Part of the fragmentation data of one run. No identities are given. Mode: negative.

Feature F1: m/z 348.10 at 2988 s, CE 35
206.97 100
208.09 5
278.94 4
290.79 36
304.00 100
304.97 7

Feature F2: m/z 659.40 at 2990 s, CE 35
599.27 100
600.29 37

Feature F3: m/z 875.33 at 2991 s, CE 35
625.75 5
668.17 7
709.97 23
727.80 100
827.98 13
828.75 75

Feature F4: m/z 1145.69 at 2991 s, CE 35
833.15 8
1041.20 100
1078.32 4
1081.46 28
1097.54 16
1098.63 17
1099.27 26
1125.44 4

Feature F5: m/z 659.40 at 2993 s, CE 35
599.29 100
600.27 34

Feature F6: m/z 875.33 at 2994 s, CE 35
625.72 4
668.07 8
710.08 24
727.77 100
828.10 12
828.88 70

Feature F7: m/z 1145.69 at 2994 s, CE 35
631.03 5
654.93 3
831.82 3
857.67 14
895.45 8
909.87 5
924.02 4
953.96 5
1023.78 7
1040.70 25
1041.41 100
1048.06 6
1057.09 7
1075.23 4
1081.32 17
1082.61 6
1096.64 5
1098.33 33
1099.17 47
1101.26 7
1110.80 7
1126.88 7

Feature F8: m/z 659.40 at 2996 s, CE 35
599.29 100
600.42 36

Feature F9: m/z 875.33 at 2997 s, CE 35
625.75 4
668.10 8
710.02 23
727.77 100
828.12 8
828.78 74

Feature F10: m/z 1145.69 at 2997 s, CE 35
765.77 3
857.59 5
1041.18 100
1081.55 21
1098.14 14
1098.98 24
1099.87 4
1123.72 4

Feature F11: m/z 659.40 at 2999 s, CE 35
599.34 100
600.33 31

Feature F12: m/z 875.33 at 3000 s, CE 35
625.70 5
668.17 9
710.02 22
727.88 100
828.72 88

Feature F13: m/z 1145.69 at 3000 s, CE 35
857.55 7
877.01 4
983.01 5
1041.18 100
1042.11 4
1066.65 4
1077.86 5
1081.30 22
1081.94 3
1098.88 44
1099.56 4
1100.80 6
1102.75 6
1109.39 4
1126.69 6

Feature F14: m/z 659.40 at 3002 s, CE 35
599.25 100
600.27 37

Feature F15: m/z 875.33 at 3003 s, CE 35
668.13 8
709.99 18
727.22 9
727.84 100
828.70 86

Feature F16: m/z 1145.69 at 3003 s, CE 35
759.24 4
817.65 7
962.44 8
1039.99 5
1041.30 100
1048.47 6
1051.80 7
1062.36 6
1076.21 4
1077.89 7
1081.56 33
1097.66 5
1099.01 50
1107.54 9
1125.79 12

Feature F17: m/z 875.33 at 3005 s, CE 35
625.98 4
668.16 11
710.10 25
727.82 100
828.72 98

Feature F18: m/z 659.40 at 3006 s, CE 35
599.37 100
600.33 29

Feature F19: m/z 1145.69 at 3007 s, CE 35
531.23 10
794.18 4
813.33 5
837.20 5
844.75 8
908.58 10
1041.12 100
1041.92 8
1077.78 7
1081.24 15
1082.24 4
1096.38 5
1097.74 17
1098.86 59
1100.37 4
1109.82 10
1113.24 6
1117.89 7
1121.95 10
1123.85 8
1124.49 5
1126.17 5

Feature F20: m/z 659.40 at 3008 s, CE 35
599.30 100
600.28 32

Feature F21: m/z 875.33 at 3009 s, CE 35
625.90 4
668.15 9
710.07 20
727.79 100
828.08 9
828.75 68

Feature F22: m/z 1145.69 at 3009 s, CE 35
577.21 7
857.20 5
874.60 3
919.40 7
924.81 4
987.62 4
1008.58 4
1011.66 6
1041.40 100
1045.32 4
1047.29 3
1062.31 8
1081.41 34
1098.81 41
1112.57 3
1126.06 15

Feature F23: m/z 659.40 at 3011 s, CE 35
599.26 100
600.31 37

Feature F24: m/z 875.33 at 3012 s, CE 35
625.67 6
668.17 10
709.96 20
727.86 100
828.10 17
828.79 70

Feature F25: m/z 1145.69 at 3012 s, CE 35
834.25 4
857.14 10
965.51 3
968.64 3
980.55 4
992.44 9
994.69 4
1041.12 100
1041.72 10
1048.10 9
1069.57 4
1075.68 8
1081.47 7
1090.99 3
1095.19 3
1097.95 6
1099.12 37
1100.41 5
1123.57 4
1124.93 7
1128.06 5

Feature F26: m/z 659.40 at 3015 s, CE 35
599.29 100
600.34 35

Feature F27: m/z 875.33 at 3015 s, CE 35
625.67 6
668.18 10
710.01 21
727.80 100
828.72 82

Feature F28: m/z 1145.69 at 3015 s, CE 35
795.63 3
833.14 9
852.44 7
857.14 11
921.17 4
922.44 4
924.69 4
942.50 9
1003.55 5
1041.12 100
1075.72 5
1081.54 40
1097.20 3
1098.21 11
1099.11 44
1101.34 3
1120.46 3
1126.27 10
1128.50 16

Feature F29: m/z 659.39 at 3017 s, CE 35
599.23 100
600.27 30

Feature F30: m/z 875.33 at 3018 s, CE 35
625.83 6
668.17 9
709.96 24
727.25 18
727.87 97
828.77 100

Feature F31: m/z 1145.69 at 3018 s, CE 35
520.57 6
856.98 8
870.26 6
895.80 4
901.02 3
902.62 7
920.43 5
997.57 3
1015.31 3
1032.46 3
1041.13 100
1060.36 6
1066.60 4
1080.77 4
1081.38 15
1084.84 7
1086.43 3
1097.19 5
1098.77 38
1099.51 5
1127.26 5

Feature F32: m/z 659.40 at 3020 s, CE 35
599.27 100
600.27 34

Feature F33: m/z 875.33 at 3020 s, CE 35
625.64 4
668.21 9
710.02 22
727.86 100
828.21 11
828.90 78

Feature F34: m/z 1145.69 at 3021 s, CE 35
802.39 5
812.22 4
857.27 6
889.10 4
910.10 4
921.30 4
1017.51 3
1039.37 10
1041.14 100
1041.85 5
1081.31 49
1098.54 15
1099.31 26
1106.92 3
1126.14 12

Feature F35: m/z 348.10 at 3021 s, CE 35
206.98 100
208.09 6
279.00 4
290.88 37
304.04 99
304.96 9

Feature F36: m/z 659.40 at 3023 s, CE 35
599.26 100
600.27 41

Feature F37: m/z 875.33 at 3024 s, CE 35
625.88 3
668.21 10
709.92 25
727.84 100
828.69 87

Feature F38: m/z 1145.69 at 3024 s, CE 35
460.60 4
897.19 3
1027.61 4
1041.23 100
1041.83 5
1075.76 3
1081.53 24
1097.27 7
1098.27 14
1099.18 27
1117.62 5
1125.15 11

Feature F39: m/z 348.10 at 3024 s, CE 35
206.98 97
208.02 5
278.81 4
290.81 40
304.00 100
305.05 6

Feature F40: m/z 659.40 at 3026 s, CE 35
599.26 100
600.26 34

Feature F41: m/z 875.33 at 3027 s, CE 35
625.76 5
668.15 8
710.03 23
727.85 100
828.70 96

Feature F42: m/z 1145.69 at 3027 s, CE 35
528.96 3
600.47 5
820.53 5
904.90 5
980.62 6
992.84 5
1037.34 5
1041.18 100
1081.45 30
1098.79 37
1099.47 8
1100.12 3
1111.98 4
1119.53 6
1121.83 8
1123.70 6
1128.81 3
1143.07 5

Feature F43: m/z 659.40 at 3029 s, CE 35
599.28 100
600.30 34

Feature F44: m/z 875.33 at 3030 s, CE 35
625.81 5
668.09 11
710.04 22
727.81 100
828.13 15
828.85 67

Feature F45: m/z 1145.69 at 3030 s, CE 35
555.00 4
819.23 4
821.88 8
851.39 4
857.13 10
963.93 6
1014.22 6
1022.31 3
1041.10 100
1041.72 21
1044.31 7
1062.15 7
1068.00 11
1076.61 4
1078.14 3
1085.33 7
1097.53 20
1098.47 16
1099.49 31
1101.31 4
1120.14 4
1126.22 7

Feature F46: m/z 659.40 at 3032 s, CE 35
599.30 100
600.32 33

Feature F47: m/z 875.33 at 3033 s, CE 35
625.77 4
668.12 9
709.98 23
727.86 100
828.65 81

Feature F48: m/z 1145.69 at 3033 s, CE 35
852.08 6
857.28 11
931.77 6
940.32 4
941.71 5
949.59 5
952.47 6
992.56 8
1013.67 9
1041.19 100
1071.49 3
1078.76 3
1081.48 24
1084.48 5
1093.72 6
1096.94 3
1098.69 21
1099.52 10
1122.58 12
1126.02 9

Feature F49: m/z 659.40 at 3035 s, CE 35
589.80 3
599.34 100
600.43 37

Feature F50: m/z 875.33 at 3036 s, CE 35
668.04 10
710.13 22
727.81 100
828.22 18
828.83 66

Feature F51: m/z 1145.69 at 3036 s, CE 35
629.89 6
795.55 4
896.58 15
965.85 5
1016.02 6
1041.17 100
1041.79 12
1054.81 3
1075.48 8
1081.50 28
1084.01 6
1096.61 6
1098.61 70
1099.34 21
1114.09 13

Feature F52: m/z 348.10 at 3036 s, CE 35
206.95 92
208.08 4
278.83 3
290.84 31
303.99 100
305.01 7

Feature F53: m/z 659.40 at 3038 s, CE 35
599.34 100
600.41 36

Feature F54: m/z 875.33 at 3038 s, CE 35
625.92 3
668.17 10
710.09 21
727.82 100
828.19 14
828.87 65

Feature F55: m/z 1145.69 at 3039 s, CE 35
469.76 3
631.69 4
772.60 3
841.52 5
857.31 4
873.73 4
923.22 7
992.48 4
1006.37 5
1008.77 5
1022.82 4
1041.19 100
1058.59 4
1075.21 3
1076.60 7
1077.76 16
1081.33 37
1083.14 13
1097.40 16
1098.17 29
1099.01 36
1109.75 8

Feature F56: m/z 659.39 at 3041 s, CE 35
599.36 100
600.33 33

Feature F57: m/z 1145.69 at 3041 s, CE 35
857.42 3
913.88 3
939.77 4
945.88 3
991.63 5
1008.61 3
1010.86 3
1016.76 4
1021.12 3
1041.09 100
1041.84 4
1051.30 4
1075.10 7
1081.44 22
1097.93 3
1098.91 37
1099.57 3
1114.37 7
1124.97 13
1128.48 5

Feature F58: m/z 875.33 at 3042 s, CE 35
625.80 5
668.18 10
709.92 23
727.83 100
828.05 7
828.72 74

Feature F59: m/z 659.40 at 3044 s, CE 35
599.29 100
600.33 31

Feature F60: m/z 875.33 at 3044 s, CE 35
625.72 6
668.24 10
709.94 21
727.80 100
828.15 11
828.77 68

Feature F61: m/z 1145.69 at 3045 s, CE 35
757.08 5
857.56 11
872.77 6
924.76 5
926.73 5
1031.40 4
1040.58 3
1041.21 100
1056.01 6
1081.47 19
1082.67 6
1097.29 11
1098.64 32
1099.29 21

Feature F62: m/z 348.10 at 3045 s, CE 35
206.94 100
207.93 6
278.93 4
290.89 37
303.98 93
304.97 5

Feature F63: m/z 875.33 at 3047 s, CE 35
625.70 5
668.13 11
709.96 25
727.79 100
828.71 90
